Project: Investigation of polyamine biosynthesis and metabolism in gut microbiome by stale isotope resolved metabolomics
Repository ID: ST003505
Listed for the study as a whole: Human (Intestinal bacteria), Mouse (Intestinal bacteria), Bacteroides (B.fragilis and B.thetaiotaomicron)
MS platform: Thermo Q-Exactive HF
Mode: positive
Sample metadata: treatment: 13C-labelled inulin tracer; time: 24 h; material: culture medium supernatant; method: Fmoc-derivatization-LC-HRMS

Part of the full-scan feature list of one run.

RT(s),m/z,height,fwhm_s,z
427,389.1885,2.9e6,6,1
428,81.0704,2.2e6,4,-
428,148.0424,2.4e6,6,-
428,149.0446,6.5e5,3,-
428,105.0371,5.1e5,6,-
428,136.0213,1.8e6,3,-
428,85.0653,9.6e5,6,-
428,422.2067,6.7e5,6,-
428,191.1639,4.9e5,9,-
429,115.1118,1.1e6,7,-
429,355.1277,1.8e6,5,-
429,102.1280,1.5e6,12,-
429,100.0396,1.5e6,5,-
429,377.1101,9.5e5,6,1
429,400.1860,7.9e5,7,1
429,304.2841,6.0e5,5,-
430,89.0601,2.7e6,3,-
430,136.0213,1.7e6,2,-
430,80.0500,1.3e6,13,-
431,195.1126,5.4e5,5,-
431,238.1181,1.0e6,6,1
431,479.2646,9.2e5,6,-
431,81.0704,2.1e6,6,-
431,456.1886,1.8e6,7,-
432,136.0214,1.7e6,2,-
432,356.1378,1.1e6,6,-
432,89.0602,3.0e6,13,-
432,104.0497,2.7e6,8,-
432,101.0964,1.6e6,14,-
432,285.2097,5.7e5,5,-
433,241.1331,1.3e6,7,1
433,115.1119,1.1e6,8,-
433,281.0410,9.9e5,5,1
433,149.0595,9.1e5,15,1
433,286.2736,8.2e5,6,-
433,228.0451,5.3e5,5,1
433,130.1542,1.3e6,9,-
434,102.0916,6.8e5,24,-
434,214.2525,5.3e5,8,-
434,266.1171,1.1e6,5,1
434,226.0384,8.9e5,5,1
434,330.0315,5.4e5,5,-
434,230.0520,5.3e5,5,-
434,114.0915,2.8e6,4,-
434,80.0500,1.3e6,5,-
435,81.0704,2.1e6,4,-
435,195.0803,1.8e6,7,1
435,130.1546,1.2e6,7,-
435,149.0447,5.5e5,7,-
435,358.1529,5.8e5,5,-
436,416.1545,1.5e6,6,1
436,444.1857,5.0e5,5,1
437,205.1432,3.0e6,22,-
437,457.1864,8.2e5,6,1
437,247.1722,1.0e6,6,1
437,149.0447,5.3e5,2,-
438,85.0653,9.6e5,17,-
438,282.1597,6.6e5,6,1
438,88.1125,1.2e6,14,-
439,114.0915,2.8e6,5,-
439,139.1116,1.6e6,10,-
439,130.1539,1.3e6,7,-
439,247.0878,6.6e5,5,1
439,102.1280,1.4e6,6,-
439,136.0214,1.8e6,7,-
440,316.2842,1.9e6,5,1
440,290.1858,9.3e5,5,-
440,149.0447,5.3e5,3,-
441,80.0500,1.3e6,4,-
442,104.0497,2.3e6,2,-
442,95.0859,6.6e5,3,-
443,81.0704,2.1e6,4,-
443,130.1541,1.3e6,9,-
443,163.0751,8.3e5,7,1
443,193.0646,5.2e5,7,1
443,114.0915,2.7e6,2,-
443,136.0214,1.8e6,4,-
443,102.1280,1.4e6,4,-
443,88.1125,1.2e6,2,-
444,270.2536,1.4e6,6,1
444,522.1866,7.8e5,7,1
444,138.1275,6.7e5,6,-
444,343.2950,5.3e5,6,1
444,208.1694,2.8e6,6,1
444,247.1777,1.8e6,5,1
444,124.1121,7.3e5,6,-
444,448.2226,2.4e6,6,1
444,136.0214,1.8e6,1,-
445,89.0602,2.7e6,2,-
445,139.1116,1.6e6,3,-
445,246.0016,9.8e5,6,1
445,167.0342,8.5e5,6,1
445,114.0915,3.0e6,4,-
445,91.0394,1.7e6,16,-
445,113.0963,6.9e5,121,-
445,81.0704,2.2e6,4,-
445,223.0961,5.3e5,8,-
446,144.0807,8.8e5,6,1
446,102.1280,1.5e6,4,-
446,193.1414,7.1e5,6,-
447,150.0265,1.4e6,11,-
447,79.0548,1.7e6,12,1
447,114.0915,2.8e6,2,-
447,136.0214,1.8e6,3,-
448,266.1172,1.1e6,5,1
448,397.2116,9.9e5,7,-
448,500.3786,4.9e5,10,-
448,80.0500,1.3e6,8,-
448,98.5124,5.1e5,21,-
449,149.0447,5.8e5,4,-
450,81.0704,2.0e6,3,-
450,193.1585,1.3e6,10,-
451,272.2216,8.6e5,6,-
451,130.1542,1.3e6,20,-
451,175.1480,9.7e5,10,-
451,211.1690,8.7e5,10,-
451,102.0916,7.0e5,10,-
451,104.0497,2.9e6,1,-
451,89.0601,2.7e6,4,-
451,85.0653,8.5e5,4,-
451,149.0447,7.7e5,12,-
451,95.0859,7.2e5,12,-
452,282.1597,2.1e6,6,1
452,280.1620,6.7e5,405,1
452,130.1990,5.0e5,3,-
452,81.0704,2.3e6,18,-
452,116.0528,1.8e6,15,-
452,130.1654,9.4e5,10,-
452,250.1773,8.8e5,6,-
452,284.1664,6.7e5,4,-
452,114.0915,3.0e6,4,-
453,285.1697,6.9e5,6,-
453,136.0214,1.7e6,4,-
453,382.2118,1.0e6,4,-
454,102.1280,1.5e6,1,-
454,159.0762,9.7e5,6,-
454,181.1219,5.1e5,9,-
454,359.1359,2.2e6,3,1
454,279.0929,7.0e5,5,-
455,118.0863,6.9e5,65,-
455,302.3048,2.6e6,5,1
455,115.0867,8.1e5,6,-
455,132.1655,6.4e5,80,-
455,734.2022,6.3e5,3,-
455,100.0841,5.9e5,216,-
455,104.0497,2.6e6,6,1
455,85.0653,8.9e5,3,-
456,101.0236,2.2e6,1,-
456,116.0527,1.8e6,7,-
456,165.0696,7.4e5,2,1
456,109.1014,7.1e5,54,-
456,316.3204,1.2e6,12,-
456,130.1548,1.0e6,5,-
457,177.0908,4.9e5,7,-
457,337.2004,8.9e5,17,-
457,380.0999,8.8e5,4,-
457,179.0192,2.0e6,2,-
457,319.1899,6.9e5,5,-
457,180.1006,6.1e5,3,-
458,258.2788,9.0e5,4,-
458,447.3463,1.2e6,4,-
459,179.1483,2.9e6,1,1
459,91.9869,1.5e6,2,-
459,213.1099,9.5e5,4,-
459,295.1152,7.1e5,3,-
459,152.0576,6.4e5,2,-
459,356.0893,1.9e6,9,-
459,160.0238,1.3e6,7,-
459,176.0616,9.5e5,6,-
459,376.1470,6.5e5,4,-
459,166.0732,5.2e5,1,-
459,179.1005,1.4e6,5,-
459,729.2468,1.0e6,4,-
460,257.0996,1.5e6,8,-
460,115.1119,1.2e6,40,-
460,611.2011,1.0e6,3,-
460,129.1274,8.6e5,29,-
460,152.0614,8.1e5,5,-
461,294.1121,2.2e6,8,-
461,243.1487,1.2e6,5,-
461,135.0480,8.3e5,10,-
461,95.0859,7.8e5,3,-
461,225.0601,6.3e5,3,-
461,195.0800,2.7e6,8,1
461,165.0696,2.7e6,7,-
461,177.0699,2.0e6,6,-
461,89.0272,6.6e5,8,-
462,90.0553,2.1e6,2,-
462,728.2437,2.0e6,8,-
462,552.6383,1.0e6,3,2
462,167.0852,6.2e5,7,-
462,117.0911,6.0e5,2,-
462,178.8212,6.3e5,3,-
463,130.1546,7.7e5,2,-
463,392.2867,5.2e5,6,-
463,180.1014,1.9e6,7,-
463,179.0700,1.2e6,9,-
463,180.0809,1.1e6,4,-
463,176.0619,7.7e5,2,-
463,387.1544,2.5e6,7,1
463,130.1539,1.1e6,2,-
463,552.6388,1.1e6,2,-
463,450.2381,9.0e5,4,1
463,213.1099,8.3e5,2,-
463,224.1277,8.0e5,22,-
463,111.0806,7.4e5,9,-
463,180.0814,6.6e5,5,-
463,730.1903,5.1e5,2,-
464,171.1015,1.4e6,6,-
464,372.1005,6.9e5,51,-
464,98.0240,8.8e5,8,-
464,179.1050,5.9e5,4,-
464,149.0960,5.7e5,7,-
464,207.1225,2.6e6,7,-
464,355.2107,1.5e6,7,1
464,189.1121,1.2e6,5,-
464,395.0714,1.1e6,10,-
464,153.0909,8.9e5,8,-
464,667.2273,6.8e5,5,-
465,118.0652,1.2e6,5,-
465,445.1600,7.2e5,5,-
465,133.1011,7.1e5,7,-
465,154.1306,4.8e5,4,-
466,136.0214,1.9e6,18,-
466,268.1327,1.5e6,7,1
466,83.0861,6.8e5,46,-
466,299.0788,5.4e5,7,-
466,209.0958,2.5e6,5,1
466,253.0855,1.0e6,5,-
466,179.0189,5.6e5,2,-
467,135.1167,1.2e6,104,-
467,734.2025,7.2e5,6,1
467,114.0915,2.8e6,14,-
467,130.1190,5.3e5,5,-
467,102.0916,7.5e5,10,-
468,733.1993,1.4e6,7,-
468,130.1541,1.3e6,5,-
468,377.1928,5.4e5,3,-
468,357.1801,2.0e6,6,1
468,102.1280,1.6e6,17,-
468,397.1752,7.1e5,5,1
468,130.1985,5.3e5,5,-
469,104.0497,2.6e6,3,-
469,280.1620,7.0e5,59,-
469,275.2578,5.4e5,49,-
469,145.1221,5.1e5,52,-
469,244.1903,4.9e5,5,-
469,225.1958,6.2e5,7,1
469,355.0693,4.9e5,50,-
470,80.0500,1.4e6,21,-
470,355.1921,1.1e6,6,1
470,159.0650,8.0e5,51,-
470,130.1187,4.9e5,3,-
471,214.0893,1.3e6,462,-
471,316.3205,1.0e6,6,1
471,81.0704,2.1e6,2,-
471,301.1535,5.3e5,5,-
471,89.0602,2.7e6,3,1
472,101.0964,1.6e6,48,-
472,254.1535,9.4e5,6,-
472,130.1987,5.2e5,4,-
472,104.0498,2.3e6,2,-
472,120.0656,2.1e6,3,1
473,116.0528,1.8e6,3,-
473,102.1280,1.6e6,14,-
473,91.0396,1.5e6,3,-
473,80.0500,1.5e6,18,1
473,76.0763,1.4e6,5,-
473,343.2011,1.1e6,5,1
473,114.0915,2.7e6,7,-
473,120.0656,2.1e6,2,-
473,98.5124,4.9e5,8,-
474,195.1378,2.1e6,6,1
474,300.2165,2.1e6,5,1
474,109.1014,7.2e5,47,-
474,240.0541,1.2e6,5,1
474,151.1480,5.9e5,8,1
474,130.1187,4.8e5,3,-
475,136.0214,1.9e6,12,-
475,277.1407,7.3e5,5,-
475,149.0448,6.0e5,17,-
475,181.0919,2.8e6,2,-
476,375.1773,7.9e5,4,1
476,356.1487,6.3e5,5,1
476,378.1303,5.8e5,4,1
476,130.1990,5.3e5,3,-
476,179.1487,9.7e5,4,-
476,95.0859,8.4e5,49,-
477,179.0738,1.2e6,6,-
477,179.0713,5.6e5,8,-
477,353.1954,5.1e5,7,1
478,130.1540,1.5e6,15,-
478,257.1281,1.8e6,6,1
478,302.2685,6.0e5,5,-
478,130.1191,5.3e5,4,-
478,240.1015,2.0e6,6,1
478,371.2145,7.3e5,5,-
478,407.1637,4.8e5,4,-
479,118.0863,9.4e5,28,-
479,412.2588,5.3e5,8,-
479,214.1222,2.1e6,2,1
479,295.2872,1.3e6,8,1
479,147.1401,9.3e5,3,-
479,145.1334,9.1e5,5,-
479,172.1161,9.0e5,5,-
479,129.1022,1.0e6,5,-
479,414.2654,6.0e5,9,-
480,130.1989,5.0e5,3,-
480,370.2113,2.9e6,6,-
480,388.1091,5.6e5,5,-
480,180.0820,5.2e5,5,-
480,114.0915,2.9e6,5,-
480,365.1953,1.4e6,5,-
480,179.0960,1.3e6,7,-
481,239.2114,5.5e5,6,-
481,149.0959,7.2e5,10,-
482,89.0602,2.8e6,10,-
482,81.0704,2.2e6,12,-
482,305.2470,1.9e6,6,1
482,320.0889,9.2e5,5,1
482,153.0908,8.6e5,8,-
482,363.2500,5.8e5,4,1
482,405.1877,2.4e6,5,1
482,130.1542,1.4e6,5,-
482,217.1067,1.7e6,7,1
482,400.2325,1.2e6,7,-
483,104.0497,2.3e6,6,-
483,179.1511,4.9e5,4,-
483,383.2058,1.1e6,7,1
483,120.0292,1.0e6,7,-
483,133.1010,6.2e5,10,-
483,315.1334,2.6e6,7,1
483,135.0803,8.5e5,7,-
483,373.3030,6.3e5,12,1
484,136.0214,1.7e6,2,-
484,131.1560,7.5e5,24,-
484,428.2638,6.0e5,6,-
485,343.1647,7.3e5,5,-
485,130.1986,5.5e5,2,-
485,97.0651,5.4e5,49,-
486,193.1010,1.3e6,6,1
486,114.0915,2.9e6,5,-
486,136.0214,1.8e6,4,-
486,256.2994,5.0e5,7,-
487,130.1541,1.6e6,6,-
487,130.1196,5.5e5,3,-
487,137.1323,8.8e5,31,-
487,88.1125,1.4e6,52,-
488,298.0812,5.0e5,35,-
488,131.1568,5.4e5,2,-
488,391.2836,1.9e6,22,-
489,81.0704,2.1e6,9,-
489,130.1989,5.3e5,4,-
489,136.0214,1.8e6,8,-
489,102.0916,7.3e5,21,-
489,392.2870,4.8e5,14,-
490,412.3203,1.1e6,7,1
490,88.0761,5.4e5,45,-
490,139.1116,1.7e6,98,-
490,149.9773,6.8e5,52,-
490,130.1997,5.0e5,1,-
491,401.1701,5.5e5,13,-
492,89.0602,2.7e6,5,-
492,104.0497,2.4e6,2,-
492,219.0947,7.1e5,7,1
492,130.1187,5.3e5,2,-
493,135.1166,1.1e6,82,-
493,115.1119,1.0e6,6,-
493,143.1066,6.1e5,20,-
494,102.1280,1.6e6,3,-
494,79.0548,1.8e6,14,1
494,130.1987,5.3e5,5,-
495,104.0498,2.7e6,6,1
495,127.1118,8.2e5,54,-
495,304.2016,5.7e5,6,-
495,89.0602,2.7e6,1,-
495,81.0704,2.1e6,2,-
495,149.0447,6.1e5,7,-
496,114.0915,2.8e6,3,-
496,130.1545,1.5e6,10,-
496,213.0463,1.2e6,6,1
496,115.1119,9.9e5,2,-
496,277.1795,7.1e5,7,-
496,80.0501,1.3e6,4,-
496,102.0916,8.0e5,20,-
497,114.0915,2.8e6,1,-
497,172.1693,1.2e6,8,1
497,137.1323,9.8e5,78,-
497,89.0602,2.8e6,3,-
497,121.1013,7.0e5,36,-
498,114.0915,3.0e6,2,-
498,130.1994,5.9e5,2,-
498,291.2678,2.5e6,6,1
498,80.0500,1.3e6,4,1
498,130.1181,5.0e5,1,-
499,79.0548,1.7e6,8,-
499,88.1125,1.4e6,2,-
499,240.1378,5.4e5,5,-
500,81.0704,2.1e6,2,-
500,102.1280,1.7e6,5,1
